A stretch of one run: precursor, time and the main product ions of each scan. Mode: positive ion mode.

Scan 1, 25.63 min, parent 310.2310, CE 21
m/e;int
72.031;16
92.950;15
125.107;27
160.016;16
165.041;14
201.874;14
207.186;39
310.231;100

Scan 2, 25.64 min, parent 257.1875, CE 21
m/e;int
69.025;9
88.034;10
116.066;11
136.039;9
195.013;11
257.188;100

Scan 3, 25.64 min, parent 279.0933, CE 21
m/e;int
57.070;26
149.023;100
167.034;29
167.178;16
197.240;14
218.096;17
251.071;19
279.092;95

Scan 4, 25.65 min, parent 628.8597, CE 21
m/e;int
89.929;74
128.043;72
130.891;66
158.964;100
173.070;70
177.912;83
217.056;73
280.072;65
295.128;69
399.259;84

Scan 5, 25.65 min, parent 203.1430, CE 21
m/e;int
63.089;17
75.040;19
84.922;23
110.849;19
111.962;18
158.876;18
163.137;23
203.143;100

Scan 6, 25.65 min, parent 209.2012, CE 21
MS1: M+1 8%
m/e;int
58.019;2
114.138;2
203.085;13
209.201;100

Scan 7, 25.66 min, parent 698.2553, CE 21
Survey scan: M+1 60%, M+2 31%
m/e;int
75.015;15
139.149;14
203.085;100
221.084;28
225.043;21
227.948;14
295.104;35
369.122;24
698.255;95

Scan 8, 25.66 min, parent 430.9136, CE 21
m/e;int
66.063;17
69.022;15
102.029;17
158.964;45
203.085;100
382.884;15
389.039;16

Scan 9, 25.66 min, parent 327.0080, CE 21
m/e;int
140.961;14
203.086;100
220.868;15
253.784;13
274.981;14

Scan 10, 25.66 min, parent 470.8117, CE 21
m/e;int
155.943;92
156.145;99
298.957;90
391.446;93
429.891;100

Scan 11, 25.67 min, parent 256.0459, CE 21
m/e;int
157.079;8
194.009;59
203.085;45
256.046;100

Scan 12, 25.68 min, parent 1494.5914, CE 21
m/e;int
203.085;100
323.184;19
344.810;18
348.681;20
470.176;17
782.562;17
916.015;18
1032.254;20

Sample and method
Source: Homo sapiens; human cytomegalovirus
Mass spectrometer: Thermo Orbitrap Exploris 240
Dose: 100 ug/mL
Time: 72 hours post infection
Strain: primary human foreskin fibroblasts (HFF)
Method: positive mode, reversed phase C18
Material: cultured primary fibroblast cells
Treatment: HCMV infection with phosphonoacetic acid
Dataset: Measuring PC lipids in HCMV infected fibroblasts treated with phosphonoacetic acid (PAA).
